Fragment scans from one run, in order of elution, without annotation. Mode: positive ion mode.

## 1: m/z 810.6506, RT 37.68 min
95.0852 = 3 / 109.1013 = 3 / 110.0221 = 3 / 120.9661 = 13 / 121.1006 = 2 / 123.1156 = 2 / 133.0864 = 3 / 135.1174 = 4 / 184.0735 = 63 / 207.9985 = 100 /
265.2535 = 4 / 312.3262 = 7 / 338.3430 = 9 / 339.2909 = 10 / 361.1928 = 6 / 417.2547 = 4 / 441.2470 = 3 / 443.2679 = 3 / 465.6887 = 3 / 603.5350 = 30 /
625.5179 = 25 / 723.4799 = 3

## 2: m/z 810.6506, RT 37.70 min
207.9432 = 3 / 361.2510 = 5 / 417.2499 = 15 / 443.3418 = 2 / 473.3203 = 100 / 473.9500 = 3 / 499.3574 = 14 / 603.6794 = 2 / 625.5653 = 24 / 712.6843 = 2 /
713.6826 = 1 / 723.6853 = 3 / 724.6458 = 1 / 792.8476 = 2 / 793.6457 = 1

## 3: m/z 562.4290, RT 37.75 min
328.9968 = 29 / 338.3752 = 5 / 354.2893 = 5 / 406.7964 = 18 / 450.1424 = 7 / 463.5211 = 6 / 467.0901 = 90 / 473.3663 = 10 / 474.4155 = 13 / 475.3847 = 26 /
476.4450 = 14 / 502.6122 = 8 / 504.4970 = 11 / 506.2586 = 20 / 509.2921 = 5 / 526.6754 = 33 / 527.5148 = 10 / 535.4037 = 6 / 543.6037 = 29 / 544.5098 = 100 /
545.5034 = 30 / 553.9746 = 6

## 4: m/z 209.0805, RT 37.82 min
103.0814 = 1 / 135.0889 = 1 / 137.0967 = 1 / 139.1250 = 8 / 149.0408 = 80 / 151.1833 = 3 / 163.1451 = 2 / 167.1082 = 44 / 181.1175 = 1 / 191.1702 = 100

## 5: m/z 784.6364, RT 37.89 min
99.9753 = 3 / 120.9659 = 12 / 135.1165 = 3 / 143.0042 = 2 / 164.9250 = 3 / 184.0734 = 78 / 207.9983 = 100 / 225.2626 = 2 / 305.1303 = 5 / 306.2242 = 3 /
361.1927 = 93 / 402.6692 = 3 / 417.2554 = 83 / 473.3157 = 24 / 577.5193 = 30 / 593.0614 = 3 / 599.4991 = 17 / 633.1570 = 3

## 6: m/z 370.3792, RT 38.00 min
95.0847 = 4 / 97.1015 = 3 / 106.0859 = 5 / 109.1013 = 2 / 111.1172 = 4 / 128.1070 = 2 / 284.3307 = 9 / 296.2986 = 3 / 299.1646 = 3 / 310.3102 = 3 /
310.3468 = 4 / 314.1880 = 48 / 314.3448 = 2 / 324.3265 = 18 / 325.3297 = 22 / 328.3571 = 10 / 340.3575 = 8 / 342.3006 = 14 / 342.3722 = 7 / 352.3575 = 100 /
355.2291 = 6 / 367.9620 = 2

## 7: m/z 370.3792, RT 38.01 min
167.2058 = 1 / 226.2278 = 1 / 254.3092 = 1 / 284.3175 = 2 / 296.2982 = 8 / 297.3522 = 1 / 300.3044 = 2 / 311.2817 = 1 / 314.1851 = 29 / 315.1687 = 4 /
326.4059 = 1 / 328.4047 = 4 / 335.3557 = 1 / 342.3216 = 18 / 352.4152 = 100 / 353.3867 = 12

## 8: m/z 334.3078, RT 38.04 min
95.0973 = 4 / 99.0603 = 7 / 108.9697 = 6 / 124.1356 = 8 / 125.1022 = 5 / 128.0264 = 4 / 137.1423 = 10 / 145.0991 = 4 / 149.1031 = 10 / 166.1209 = 4 /
169.0812 = 9 / 174.0889 = 4 / 179.1684 = 15 / 191.1877 = 7 / 201.0679 = 6 / 248.2524 = 17 / 276.2936 = 12 / 278.1260 = 17 / 288.2922 = 9 / 306.2823 = 5 /
316.3498 = 100 / 317.2250 = 24

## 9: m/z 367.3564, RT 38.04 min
95.0853 = 18 / 97.1010 = 26 / 109.1012 = 33 / 111.1168 = 21 / 121.1013 = 11 / 123.1168 = 30 / 125.0960 = 10 / 125.1324 = 10 / 135.1170 = 9 / 137.1323 = 15 /
139.1123 = 10 / 149.1326 = 18 / 151.1481 = 14 / 163.1481 = 10 / 165.1637 = 11 / 177.1639 = 7 / 197.0604 = 6 / 311.1641 = 8 / 322.3093 = 16 / 331.3369 = 13 /
349.3472 = 25 / 367.3541 = 100

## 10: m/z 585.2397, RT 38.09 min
211.1547 = 24 / 340.0983 = 15 / 441.4837 = 2 / 473.2610 = 1 / 475.3730 = 1 / 529.4299 = 4 / 566.6133 = 6 / 568.1321 = 100 / 568.8985 = 2

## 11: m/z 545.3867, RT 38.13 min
403.3523 = 2 / 405.3634 = 5 / 432.3405 = 9 / 433.2743 = 7 / 445.4815 = 3 / 457.2980 = 3 / 459.4201 = 3 / 461.4832 = 3 / 469.2993 = 3 / 471.4679 = 11 /
482.4255 = 4 / 485.4628 = 5 / 487.4719 = 9 / 488.5551 = 22 / 489.3324 = 100 / 499.5509 = 10 / 500.3409 = 35 / 501.3255 = 3 / 510.4958 = 3 / 526.5903 = 6 /
527.4734 = 58 / 528.4802 = 7

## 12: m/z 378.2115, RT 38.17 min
111.1418 = 13 / 113.1517 = 5 / 115.1090 = 11 / 137.1476 = 8 / 141.1474 = 5 / 142.1476 = 8 / 157.1124 = 5 / 167.1954 = 6 / 168.2014 = 5 / 179.2229 = 8 /
191.2245 = 12 / 209.1833 = 6 / 248.0916 = 17 / 292.3561 = 7 / 308.3698 = 6 / 321.1528 = 45 / 322.1475 = 76 / 323.1693 = 6 / 336.3887 = 5 / 343.2455 = 9 /
360.3117 = 100 / 361.3023 = 21

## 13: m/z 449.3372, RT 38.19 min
95.1206 = 2 / 123.1259 = 8 / 125.1384 = 2 / 147.1595 = 2 / 165.1960 = 9 / 183.1118 = 4 / 193.2147 = 3 / 205.2366 = 2 / 291.2862 = 3 / 309.3602 = 4 /
319.2484 = 2 / 333.4034 = 2 / 347.4089 = 4 / 361.2891 = 2 / 373.4153 = 2 / 375.3348 = 3 / 389.3438 = 4 / 391.3499 = 10 / 393.3192 = 10 / 417.4380 = 3 /
431.4207 = 100 / 432.3313 = 7

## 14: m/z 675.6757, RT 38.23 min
103.0302 = 3 / 123.1170 = 3 / 125.0001 = 4 / 136.8497 = 2 / 162.9728 = 2 / 184.0734 = 100 / 185.0772 = 30 / 186.0780 = 12 / 303.3034 = 6 / 321.3150 = 4 /
338.3422 = 16 / 439.2293 = 3 / 447.0670 = 3 / 460.7131 = 2 / 465.9515 = 3 / 563.2023 = 4 / 601.3477 = 3 / 608.2141 = 2 / 619.3549 = 4 / 621.6490 = 3

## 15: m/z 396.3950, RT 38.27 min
111.1385 = 3 / 130.0848 = 3 / 165.0768 = 5 / 166.1924 = 2 / 211.1302 = 3 / 239.2233 = 3 / 267.3172 = 4 / 282.3495 = 3 / 284.3033 = 16 / 298.3156 = 6 /
309.1707 = 3 / 312.3666 = 4 / 337.4026 = 10 / 341.2868 = 3 / 350.3773 = 14 / 351.3831 = 5 / 352.3205 = 3 / 360.4189 = 9 / 361.4171 = 3 / 368.4314 = 20 /
378.3130 = 100 / 379.2524 = 17

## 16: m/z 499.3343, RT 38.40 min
331.1458 = 1 / 387.2083 = 18 / 443.2711 = 100 / 499.3333 = 16

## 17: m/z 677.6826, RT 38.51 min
123.1164 = 6 / 140.1425 = 5 / 184.0734 = 100 / 185.0765 = 17 / 204.0113 = 4 / 227.2010 = 10 / 255.2320 = 7 / 290.2346 = 4 / 370.7708 = 4 / 372.7555 = 4 /
395.2697 = 60 / 670.0035 = 5

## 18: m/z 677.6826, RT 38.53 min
183.9887 = 10 / 303.1998 = 3 / 312.3146 = 6 / 313.2481 = 5 / 321.1284 = 3 / 322.3163 = 5 / 338.3213 = 57 / 339.3736 = 100 / 340.3782 = 53 / 366.4429 = 5 /
394.3213 = 18 / 395.3848 = 14 / 575.5999 = 3 / 603.4677 = 4 / 617.5647 = 6 / 619.6172 = 8 / 621.4960 = 13 / 641.7256 = 3 / 659.5505 = 29 / 660.6279 = 9 /
661.5325 = 13 / 666.4349 = 11

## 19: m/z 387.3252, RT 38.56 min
135.1721 = 1 / 173.2105 = 9 / 187.0879 = 1 / 201.1108 = 100 / 217.1878 = 2 / 219.1607 = 8 / 243.2673 = 3 / 261.1851 = 1 / 331.2365 = 6 / 368.6812 = 2 /
369.3780 = 6 / 370.3236 = 11

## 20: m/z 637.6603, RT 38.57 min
123.0406 = 6 / 133.0853 = 6 / 135.0798 = 14 / 163.0755 = 12 / 176.1088 = 5 / 179.1069 = 8 / 325.1662 = 6 / 337.0273 = 7 / 346.1247 = 8 / 363.1707 = 8 /
393.0862 = 17 / 401.1910 = 13 / 402.1914 = 38 / 403.1936 = 37 / 453.7988 = 6 / 457.2520 = 7 / 458.2537 = 43 / 459.2576 = 47 / 507.2646 = 7 / 525.1941 = 43 /
563.3257 = 7 / 581.2444 = 100

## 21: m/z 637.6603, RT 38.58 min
326.3624 = 100 / 353.2574 = 1 / 402.3889 = 1 / 431.2461 = 1 / 458.4294 = 4 / 459.4035 = 3 / 497.3248 = 1 / 505.4902 = 2 / 507.3750 = 3 / 512.6628 = 1 /
514.4935 = 2 / 515.4048 = 2 / 525.4097 = 5 / 563.4287 = 4 / 577.6715 = 3 / 579.5181 = 2 / 580.3796 = 4 / 581.3619 = 72 / 582.3365 = 18 / 619.6429 = 7 /
620.6516 = 2 / 629.1307 = 11

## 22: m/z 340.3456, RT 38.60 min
81.1164 = 1 / 109.0913 = 2 / 125.1667 = 1 / 137.1449 = 2 / 143.1847 = 1 / 157.2016 = 1 / 171.1595 = 1 / 199.1367 = 2 / 213.1630 = 2 / 214.2648 = 1 /
241.2989 = 3 / 256.2991 = 4 / 267.2925 = 1 / 270.3074 = 5 / 280.2700 = 2 / 283.3382 = 2 / 284.3338 = 15 / 303.3347 = 4 / 305.3532 = 43 / 306.0106 = 1 /
322.3147 = 19 / 323.3720 = 100

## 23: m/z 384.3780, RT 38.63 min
95.0851 = 2 / 109.1010 = 1 / 123.1167 = 1 / 249.7952 = 1 / 298.3108 = 5 / 323.3312 = 100 / 324.3642 = 3 / 328.3575 = 5 / 336.3612 = 2 / 338.3784 = 5 /
354.3753 = 2 / 366.3732 = 16

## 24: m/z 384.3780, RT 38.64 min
155.1733 = 1 / 255.3156 = 1 / 272.2957 = 2 / 286.3340 = 1 / 300.2735 = 2 / 310.3665 = 4 / 311.2469 = 1 / 323.3880 = 100 / 324.3548 = 2 / 328.3658 = 3 /
338.3625 = 23 / 342.3109 = 2 / 354.3943 = 2 / 366.4337 = 41 / 367.3692 = 23

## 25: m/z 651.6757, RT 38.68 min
91.0540 = 1 / 95.0855 = 2 / 105.0704 = 1 / 109.1011 = 1 / 117.0701 = 1 / 119.0854 = 1 / 121.1010 = 1 / 326.3434 = 3 / 389.1484 = 2 / 407.1573 = 1 /
483.1933 = 12 / 511.2238 = 2 / 539.2556 = 100 / 595.3185 = 50

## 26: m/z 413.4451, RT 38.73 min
95.0852 = 4 / 101.0598 = 3 / 121.1019 = 5 / 123.1169 = 5 / 171.0059 = 10 / 175.1114 = 5 / 189.0157 = 18 / 189.1287 = 4 / 204.9237 = 3 / 217.1230 = 6 /
245.1523 = 10 / 249.2510 = 4 / 301.1415 = 100 / 302.1446 = 8 / 323.3313 = 4 / 324.3357 = 6 / 331.0822 = 3 / 353.3595 = 4 / 355.2621 = 4 / 394.4383 = 12 /
395.3284 = 8 / 395.4039 = 8

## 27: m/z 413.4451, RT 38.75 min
245.2491 = 17 / 273.1793 = 5 / 283.2354 = 7 / 285.2933 = 5 / 287.2079 = 13 / 301.1669 = 38 / 309.2296 = 5 / 313.1628 = 8 / 326.3821 = 8 / 339.1552 = 7 /
353.3226 = 29 / 354.4185 = 7 / 355.2250 = 15 / 357.2711 = 32 / 366.3792 = 15 / 367.3723 = 11 / 368.4282 = 10 / 371.4431 = 7 / 377.4304 = 11 / 394.7849 = 12 /
395.4076 = 100 / 396.4075 = 31

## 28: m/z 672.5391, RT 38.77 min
138.1413 = 1 / 363.3008 = 4 / 389.3546 = 1 / 444.4186 = 1 / 475.3907 = 29 / 476.4677 = 2 / 500.3979 = 4 / 501.4164 = 5 / 518.4058 = 3 / 527.5915 = 1 /
556.5977 = 2 / 560.4139 = 100 / 561.4855 = 2 / 597.6810 = 2 / 612.5223 = 17 / 613.5642 = 2 / 614.4724 = 2 / 617.3734 = 1 / 654.6202 = 2 / 655.5355 = 3 /
657.4407 = 4

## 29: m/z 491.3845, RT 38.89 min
123.1590 = 6 / 147.1124 = 2 / 179.2141 = 2 / 183.0429 = 3 / 195.1223 = 3 / 270.1959 = 3 / 305.3634 = 3 / 333.3963 = 3 / 347.3421 = 3 / 365.4260 = 3 /
369.3788 = 2 / 379.3411 = 4 / 389.3528 = 2 / 403.2943 = 4 / 417.4618 = 2 / 431.4108 = 9 / 433.3456 = 9 / 435.3714 = 11 / 445.4594 = 2 / 455.4869 = 11 /
473.4220 = 100 / 474.4034 = 8

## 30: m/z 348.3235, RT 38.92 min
111.1235 = 14 / 151.1022 = 35 / 155.1696 = 25 / 163.2014 = 38 / 207.1242 = 15 / 222.0895 = 52 / 224.1007 = 18 / 236.1341 = 21 / 253.2769 = 25 / 260.1060 = 13 /
271.0952 = 19 / 277.1754 = 14 / 291.2623 = 32 / 292.2057 = 21 / 293.0090 = 49 / 303.2732 = 64 / 306.3678 = 16 / 312.3643 = 18 / 313.2796 = 34 / 321.3605 = 15 /
331.3644 = 100 / 333.3450 = 13

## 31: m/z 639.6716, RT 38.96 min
326.3351 = 47 / 327.3296 = 79 / 328.3076 = 41 / 377.4412 = 11 / 391.4096 = 11 / 504.4451 = 12 / 509.4674 = 11 / 521.4961 = 12 / 527.2900 = 28 / 537.5195 = 12 /
552.5023 = 13 / 553.3694 = 15 / 565.4600 = 25 / 576.6093 = 19 / 579.5461 = 56 / 581.6625 = 12 / 582.3542 = 21 / 583.3326 = 100 / 597.6210 = 17 / 603.4895 = 11 /
621.4866 = 82 / 622.6244 = 55

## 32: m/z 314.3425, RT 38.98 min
71.0103 = 100 / 84.9455 = 80 / 229.2791 = 52 / 230.1651 = 71

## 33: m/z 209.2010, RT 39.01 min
69.0513 = 1 / 137.0375 = 3 / 149.0453 = 100 / 151.1986 = 2 / 153.1216 = 2 / 167.0469 = 58 / 167.9211 = 3 / 181.1988 = 3 / 191.1423 = 97

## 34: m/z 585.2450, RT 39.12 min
137.1259 = 1 / 211.1644 = 28 / 340.0158 = 18 / 419.3753 = 1 / 565.9291 = 1 / 566.8654 = 7 / 568.1299 = 100

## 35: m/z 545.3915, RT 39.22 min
403.4473 = 4 / 405.4347 = 4 / 415.1531 = 6 / 432.9060 = 5 / 433.5185 = 4 / 459.4446 = 5 / 469.4882 = 6 / 471.3363 = 5 / 485.4247 = 6 / 487.5010 = 8 /
488.3650 = 6 / 489.3131 = 49 / 491.2508 = 4 / 499.6946 = 12 / 500.3580 = 56 / 502.4476 = 8 / 509.4482 = 7 / 510.4069 = 6 / 513.3055 = 5 / 517.5161 = 5 /
527.4421 = 100 / 528.4617 = 16

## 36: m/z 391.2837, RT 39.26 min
71.0901 = 12 / 113.1262 = 26 / 149.0028 = 100 / 167.0415 = 21 / 177.1814 = 1 / 191.2029 = 1 / 205.1384 = 1 / 233.2439 = 2 / 247.2761 = 1 / 260.9920 = 14 /
279.1341 = 85 / 289.2731 = 2 / 307.2061 = 1 / 321.3537 = 1 / 333.3338 = 2 / 335.2902 = 4 / 363.2372 = 3 / 373.3566 = 14

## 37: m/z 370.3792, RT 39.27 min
95.0855 = 4 / 97.1010 = 4 / 102.0913 = 3 / 106.0860 = 5 / 109.1014 = 2 / 111.1173 = 3 / 128.1071 = 3 / 142.1240 = 3 / 173.8197 = 2 / 223.0728 = 2 /
272.3166 = 2 / 282.3151 = 5 / 282.9573 = 2 / 300.3264 = 16 / 309.2769 = 2 / 314.1878 = 7 / 314.3394 = 3 / 324.3268 = 15 / 325.3297 = 16 / 340.3575 = 7 /
342.3733 = 15 / 352.3577 = 100

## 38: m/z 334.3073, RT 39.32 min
91.1256 = 10 / 109.1022 = 21 / 111.0441 = 25 / 115.1279 = 10 / 127.1127 = 9 / 149.0450 = 9 / 152.1169 = 18 / 164.1175 = 8 / 166.0513 = 31 / 169.1527 = 14 /
172.1753 = 17 / 189.1909 = 18 / 194.2499 = 8 / 204.0526 = 26 / 234.1973 = 10 / 249.1763 = 20 / 258.2856 = 13 / 276.0324 = 7 / 278.2751 = 54 / 299.2161 = 13 /
316.3729 = 100 / 317.2074 = 20

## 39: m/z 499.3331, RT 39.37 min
331.1460 = 1 / 387.2084 = 19 / 443.2712 = 100 / 499.3333 = 16

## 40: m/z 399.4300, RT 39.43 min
129.0960 = 3 / 199.0724 = 18 / 217.2433 = 3 / 218.0813 = 3 / 231.1507 = 46 / 245.1718 = 2 / 255.2184 = 21 / 269.2543 = 6 / 273.1498 = 18 / 287.2749 = 3 /
299.1456 = 100 / 300.3295 = 5 / 311.3367 = 5 / 315.3293 = 2 / 325.3529 = 3 / 329.3711 = 5 / 338.3796 = 7 / 343.2663 = 4 / 363.3595 = 3 / 368.4274 = 4 /
381.3610 = 50 / 382.3574 = 14

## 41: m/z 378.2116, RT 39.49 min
97.0640 = 71 / 109.1009 = 83 / 133.0748 = 56 / 156.1846 = 59 / 179.9266 = 60 / 191.2130 = 54 / 232.2820 = 59 / 261.8597 = 61 / 280.0262 = 58 / 288.8535 = 58 /
290.7070 = 63 / 303.9102 = 62 / 348.3241 = 100

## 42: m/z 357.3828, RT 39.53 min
133.0793 = 4 / 140.1382 = 7 / 163.2053 = 9 / 171.1716 = 34 / 181.1134 = 4 / 203.2308 = 28 / 213.2630 = 5 / 219.2754 = 5 / 229.7838 = 5 / 231.2863 = 16 /
247.2848 = 9 / 265.2466 = 13 / 269.1750 = 4 / 283.2236 = 4 / 297.2158 = 5 / 299.2936 = 14 / 301.3539 = 33 / 313.2715 = 7 / 321.2731 = 4 / 339.2860 = 100 /
340.1833 = 5 / 341.2571 = 7

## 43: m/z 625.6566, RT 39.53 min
91.0539 = 3 / 95.0854 = 2 / 105.0697 = 37 / 109.1010 = 1 / 119.0495 = 1 / 119.0859 = 1 / 133.1009 = 1 / 135.0804 = 1 / 312.3261 = 55 / 313.3295 = 100 /
314.3327 = 50 / 339.2892 = 3

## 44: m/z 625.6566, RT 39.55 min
312.3837 = 53 / 313.3337 = 100 / 314.3163 = 53 / 339.2880 = 5 / 569.3628 = 1 / 607.4563 = 3

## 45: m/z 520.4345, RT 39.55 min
103.1067 = 23 / 121.9532 = 22 / 137.1348 = 24 / 185.1523 = 32 / 218.7507 = 20 / 219.1584 = 21 / 227.1640 = 44 / 227.2006 = 100 / 237.1113 = 38 / 251.8939 = 23 /
264.2724 = 39 / 279.7900 = 22 / 306.3469 = 33 / 328.8792 = 27 / 349.6920 = 21 / 441.0887 = 23 / 446.0213 = 22 / 464.3766 = 30

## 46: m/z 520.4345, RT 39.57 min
197.2471 = 5 / 198.8750 = 7 / 225.1605 = 22 / 227.2217 = 24 / 237.0531 = 5 / 243.3022 = 9 / 254.2869 = 6 / 255.3022 = 5 / 282.2845 = 5 / 293.1955 = 5 /
377.3718 = 5 / 407.2630 = 6 / 436.4611 = 8 / 446.3751 = 7 / 461.2831 = 7 / 462.3301 = 7 / 464.5375 = 26 / 484.9402 = 9 / 488.3901 = 5 / 492.5501 = 5 /
502.5206 = 100 / 503.4076 = 83

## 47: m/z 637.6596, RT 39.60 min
312.3298 = 19 / 313.2202 = 1 / 326.3839 = 100 / 525.3113 = 1 / 580.3607 = 1 / 581.3550 = 18 / 582.3137 = 3 / 619.5917 = 2 / 629.0054 = 1

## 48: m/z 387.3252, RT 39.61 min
149.1330 = 2 / 173.1019 = 11 / 187.2254 = 2 / 201.1471 = 100 / 203.1839 = 2 / 205.2124 = 1 / 217.1666 = 2 / 219.1299 = 10 / 243.2600 = 6 / 261.2746 = 1 /
269.3370 = 1 / 331.2958 = 7 / 369.3981 = 9 / 370.4471 = 3

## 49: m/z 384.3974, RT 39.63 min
90.0243 = 2 / 95.0850 = 2 / 97.1013 = 4 / 102.0447 = 2 / 108.0496 = 2 / 157.0721 = 2 / 200.0468 = 2 / 245.0306 = 2 / 254.2808 = 2 / 272.2950 = 5 /
275.2248 = 2 / 298.3102 = 4 / 303.1100 = 2 / 310.3105 = 39 / 323.3310 = 70 / 324.3634 = 8 / 328.3574 = 21 / 338.3778 = 11 / 342.3724 = 10 / 366.3733 = 100

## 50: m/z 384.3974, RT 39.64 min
310.3098 = 4 / 323.3701 = 22 / 328.3463 = 4 / 342.4260 = 4 / 356.4174 = 2 / 366.4166 = 100 / 367.3959 = 12

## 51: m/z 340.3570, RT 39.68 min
85.1151 = 3 / 109.1422 = 6 / 111.0527 = 2 / 121.1394 = 2 / 123.1396 = 2 / 137.1590 = 10 / 153.1426 = 6 / 155.1581 = 3 / 209.1822 = 3 / 213.1624 = 5 /
214.1252 = 3 / 220.2633 = 3 / 237.1711 = 3 / 262.3294 = 2 / 266.3012 = 11 / 268.2708 = 21 / 278.2929 = 3 / 284.3334 = 100 / 285.2892 = 5 / 286.3290 = 2 /
298.3416 = 3 / 320.3673 = 2

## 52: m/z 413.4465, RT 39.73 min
109.1015 = 4 / 119.9841 = 3 / 121.1020 = 3 / 134.9673 = 3 / 135.1143 = 4 / 167.0681 = 3 / 171.0057 = 7 / 189.0166 = 9 / 203.1432 = 5 / 217.1212 = 4 /
245.1551 = 4 / 258.9209 = 3 / 301.1414 = 100 / 302.1457 = 9 / 324.3371 = 5 / 327.9861 = 3 / 353.3559 = 4 / 357.2402 = 4 / 394.4435 = 7 / 395.3318 = 14 /
395.4077 = 9 / 399.2823 = 3

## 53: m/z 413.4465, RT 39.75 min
123.1456 = 8 / 135.1396 = 4 / 209.2349 = 5 / 245.1516 = 17 / 267.2439 = 11 / 271.1982 = 6 / 283.1205 = 11 / 287.1788 = 10 / 289.2425 = 5 / 301.2194 = 35 /
302.2176 = 8 / 313.2552 = 5 / 329.3644 = 4 / 339.3882 = 9 / 351.1701 = 5 / 353.3856 = 24 / 355.3982 = 6 / 357.4093 = 24 / 367.3355 = 13 / 368.2870 = 12 /
395.3750 = 100 / 396.4481 = 28

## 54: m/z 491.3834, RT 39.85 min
109.1159 = 2 / 123.1039 = 5 / 137.1413 = 3 / 165.1453 = 4 / 238.9565 = 5 / 291.3333 = 3 / 305.1222 = 3 / 385.4176 = 3 / 389.2770 = 4 / 391.3880 = 3 /
393.3776 = 2 / 415.3996 = 4 / 431.4415 = 11 / 433.3726 = 15 / 435.2962 = 13 / 445.1765 = 5 / 447.3469 = 3 / 449.4622 = 3 / 455.5578 = 10 / 472.8880 = 10 /
473.5309 = 100 / 474.3740 = 3

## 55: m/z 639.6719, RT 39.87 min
269.1281 = 6 / 313.3553 = 7 / 314.3059 = 72 / 326.3369 = 25 / 339.2658 = 10 / 353.3571 = 6 / 369.2542 = 6 / 376.2450 = 8 / 526.5408 = 6 / 527.3509 = 11 /
551.5569 = 10 / 565.6323 = 7 / 576.6193 = 7 / 579.6037 = 9 / 581.5318 = 11 / 582.7777 = 17 / 583.4772 = 100 / 584.5185 = 17 / 594.7479 = 9 / 604.5483 = 11 /
621.4891 = 41 / 622.6014 = 23

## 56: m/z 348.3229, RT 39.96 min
95.1258 = 23 / 138.0436 = 15 / 152.1618 = 12 / 169.2175 = 15 / 182.1741 = 18 / 184.0763 = 14 / 204.1734 = 10 / 241.1531 = 12 / 249.1437 = 12 / 264.1485 = 13 /
267.9633 = 15 / 269.3208 = 12 / 276.3127 = 14 / 285.0795 = 14 / 289.9389 = 20 / 292.1978 = 13 / 306.3273 = 17 / 313.2718 = 20 / 317.7907 = 14 / 330.3353 = 86 /
331.2334 = 100 / 340.1983 = 29

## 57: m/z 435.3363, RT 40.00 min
99.0537 = 8 / 109.1290 = 11 / 123.0900 = 10 / 127.1072 = 25 / 128.1240 = 12 / 141.1092 = 24 / 142.1000 = 19 / 151.1190 = 12 / 165.0928 = 8 / 275.2379 = 9 /
276.1838 = 12 / 277.2281 = 20 / 289.1273 = 11 / 290.1838 = 21 / 291.2575 = 27 / 295.2805 = 12 / 308.3158 = 9 / 309.2773 = 13 / 377.4404 = 41 / 399.4550 = 9 /
417.3856 = 100 / 418.1478 = 8

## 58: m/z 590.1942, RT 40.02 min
181.2207 = 11 / 237.1024 = 8 / 240.1554 = 11 / 265.3231 = 7 / 309.3398 = 22 / 447.4869 = 8 / 503.2921 = 9 / 516.4802 = 10 / 527.1690 = 7 / 530.3972 = 32 /
531.4653 = 44 / 532.5339 = 10 / 533.7479 = 10 / 544.9437 = 8 / 545.6108 = 10 / 554.8192 = 8 / 555.5016 = 8 / 567.0572 = 9 / 571.6107 = 66 / 572.5507 = 69 /
573.5547 = 100 / 578.5986 = 7

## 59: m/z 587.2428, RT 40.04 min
211.2122 = 17 / 233.0875 = 2 / 250.1807 = 23 / 340.1360 = 4 / 341.1063 = 3 / 342.0252 = 10 / 345.0693 = 2 / 457.3756 = 5 / 458.3986 = 5 / 459.4427 = 2 /
499.5067 = 3 / 500.5724 = 2 / 513.4492 = 2 / 527.2861 = 3 / 529.6898 = 3 / 531.4349 = 4 / 543.3961 = 2 / 551.5575 = 4 / 568.6745 = 4 / 569.5982 = 34 /
570.3164 = 100 / 570.9935 = 2

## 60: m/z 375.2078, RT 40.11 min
109.0873 = 4 / 123.1455 = 6 / 135.0826 = 4 / 137.1592 = 3 / 149.0963 = 2 / 151.1176 = 4 / 179.0939 = 2 / 191.1884 = 4 / 205.1034 = 2 / 219.2294 = 2 /
231.2776 = 6 / 249.2948 = 3 / 261.2370 = 2 / 263.0629 = 4 / 270.2872 = 2 / 293.2585 = 4 / 317.2411 = 3 / 319.1413 = 100 / 320.1679 = 9 / 339.3163 = 2 /
357.3460 = 18 / 358.2867 = 8

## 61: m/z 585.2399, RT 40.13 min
340.0073 = 17 / 529.4308 = 1 / 566.6523 = 4 / 568.2043 = 100

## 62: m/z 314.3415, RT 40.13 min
296.3517 = 100 / 297.3014 = 5 / 314.3406 = 64

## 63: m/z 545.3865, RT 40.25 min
123.0964 = 3 / 307.2357 = 4 / 339.2299 = 4 / 403.3179 = 7 / 415.2082 = 8 / 433.3105 = 4 / 443.3320 = 4 / 459.4622 = 6 / 461.4249 = 4 / 471.4191 = 14 /
484.0477 = 4 / 485.4331 = 4 / 486.4332 = 3 / 487.4935 = 14 / 489.2977 = 71 / 499.4643 = 13 / 500.3691 = 100 / 502.4648 = 10 / 509.4234 = 5 / 526.7119 = 10 /
527.5520 = 74 / 528.5096 = 12

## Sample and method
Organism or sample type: Homo sapiens
Acquired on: LTQ Orbitrap Velos
Study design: Primary human microvascular endothelial cells were infected with icMERS-CoV or mock-treated, and lipids were profiled over a 0 to 48 h time course. The design compares infected cells with time-matched mock controls to capture the host lipidome response.
Sample: extract: MPLEx chloroform phase (lipids); treatment: mock infection; method: lipidomics, positive mode, HSS T3 column, LTQ Orbitrap Velos; time: 24 h; material: primary human microvascular endothelial cells
Data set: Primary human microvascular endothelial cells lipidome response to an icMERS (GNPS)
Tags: omics, lipidomics, MERS-CoV
Accession: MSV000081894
